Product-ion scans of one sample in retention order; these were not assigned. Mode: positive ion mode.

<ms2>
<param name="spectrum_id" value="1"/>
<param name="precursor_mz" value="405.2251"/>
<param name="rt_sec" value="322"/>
<mz>405.223 403.246 386.241 385.232 353.246 347.142 147.112</mz>
<h>61 100 7 22 6 5 7</h>
</ms2>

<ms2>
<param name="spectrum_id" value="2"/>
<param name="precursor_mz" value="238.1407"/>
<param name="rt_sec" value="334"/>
<mz>238.141 179.122 178.118 162.089 150.121 150.085 149.078 148.071 137.109 137.089 136.106 135.107 121.080 119.079 109.094 109.056 94.056 91.045</mz>
<h>15 10 100 3 7 2 3 14 3 4 31 2 4 4 2 11 4 3</h>
</ms2>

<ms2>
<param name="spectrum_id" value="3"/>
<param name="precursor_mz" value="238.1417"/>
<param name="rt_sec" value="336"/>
<mz>238.141 179.123 178.118 167.987 162.086 150.123 148.068 137.107 137.091 136.106 136.071 135.099 121.081 119.077 110.061 109.056 108.073 91.045</mz>
<h>11 8 100 3 4 5 11 3 4 29 2 4 4 5 4 11 3 3</h>
</ms2>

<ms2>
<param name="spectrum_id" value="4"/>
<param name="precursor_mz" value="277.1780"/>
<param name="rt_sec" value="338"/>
<mz>175.107 161.127 151.106 151.070 147.110 146.102 143.079 138.058 137.090 137.054 133.095 125.053 121.094 119.079 110.062 109.057 93.062 81.060</mz>
<h>4 3 3 6 4 3 4 12 3 100 4 6 5 3 3 14 4 12</h>
</ms2>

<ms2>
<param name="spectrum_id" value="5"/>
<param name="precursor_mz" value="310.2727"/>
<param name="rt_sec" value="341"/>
<mz>292.261 203.173 161.091 147.111 137.053 135.110 133.098 131.078 121.095 119.078 111.036 109.094 105.061 95.077 93.061 91.046 81.060 79.044</mz>
<h>9 8 8 11 100 10 11 13 11 8 6 11 6 24 8 7 50 12</h>
</ms2>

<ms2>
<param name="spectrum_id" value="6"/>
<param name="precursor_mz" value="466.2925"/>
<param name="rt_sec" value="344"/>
<mz>466.294 464.273 448.281 205.044 185.071 184.069 136.068 124.992 104.098 95.078 86.087</mz>
<h>10 2 2 3 10 100 2 10 21 2 3</h>
</ms2>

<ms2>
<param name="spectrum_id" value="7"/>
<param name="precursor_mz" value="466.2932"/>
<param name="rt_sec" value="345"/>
<mz>466.292 448.280 283.225 258.107 205.050 185.072 184.069 166.059 153.013 124.993 104.098 86.088</mz>
<h>11 5 4 2 3 5 100 2 2 10 20 5</h>
</ms2>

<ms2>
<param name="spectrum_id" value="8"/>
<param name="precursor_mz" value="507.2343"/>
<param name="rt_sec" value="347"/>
<mz>507.237 505.330 505.283 505.224 451.183 446.202 437.261 184.069 151.106 142.933 129.099 124.992 104.099</mz>
<h>100 3 3 4 5 3 3 20 3 4 3 3 8</h>
</ms2>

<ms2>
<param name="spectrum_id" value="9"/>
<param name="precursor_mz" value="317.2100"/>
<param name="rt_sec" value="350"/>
<mz>205.118 187.107 183.112 171.112 169.096 159.111 157.096 155.079 145.096 143.081 141.064 131.079 129.063 119.078 117.062 105.062 95.075 91.045</mz>
<h>21 26 13 12 40 24 16 12 100 34 21 52 13 18 28 30 11 18</h>
</ms2>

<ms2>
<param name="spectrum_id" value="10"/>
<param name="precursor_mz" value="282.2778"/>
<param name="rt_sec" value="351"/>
<mz>282.277 265.271 264.265 262.251 253.270 252.265 129.063 109.093 107.077 97.091 95.077 94.063 93.062 91.045 83.075 83.054 82.054 79.045</mz>
<h>100 13 37 8 8 40 4 4 9 5 4 5 9 5 5 3 10 4</h>
</ms2>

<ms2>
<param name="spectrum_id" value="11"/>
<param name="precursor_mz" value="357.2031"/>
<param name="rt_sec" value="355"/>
<mz>357.202 343.224 159.110 151.104 147.073</mz>
<h>100 28 32 32 23</h>
</ms2>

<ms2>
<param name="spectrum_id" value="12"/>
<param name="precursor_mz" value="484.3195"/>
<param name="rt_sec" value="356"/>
<mz>484.320 185.072 184.069 175.115 166.058 158.087 124.993 105.103 104.099 86.087</mz>
<h>16 7 100 4 3 4 26 4 57 10</h>
</ms2>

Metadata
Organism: Kyphosus hawaiiensis
MS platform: maXis
Preparation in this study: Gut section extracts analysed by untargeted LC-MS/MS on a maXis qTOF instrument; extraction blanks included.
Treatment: wild diet
Material: gut (foregut or midgut)
Setting: wild-caught
Data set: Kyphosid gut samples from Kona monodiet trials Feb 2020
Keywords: fish, seaweed, digestion, metabolomics
Accession: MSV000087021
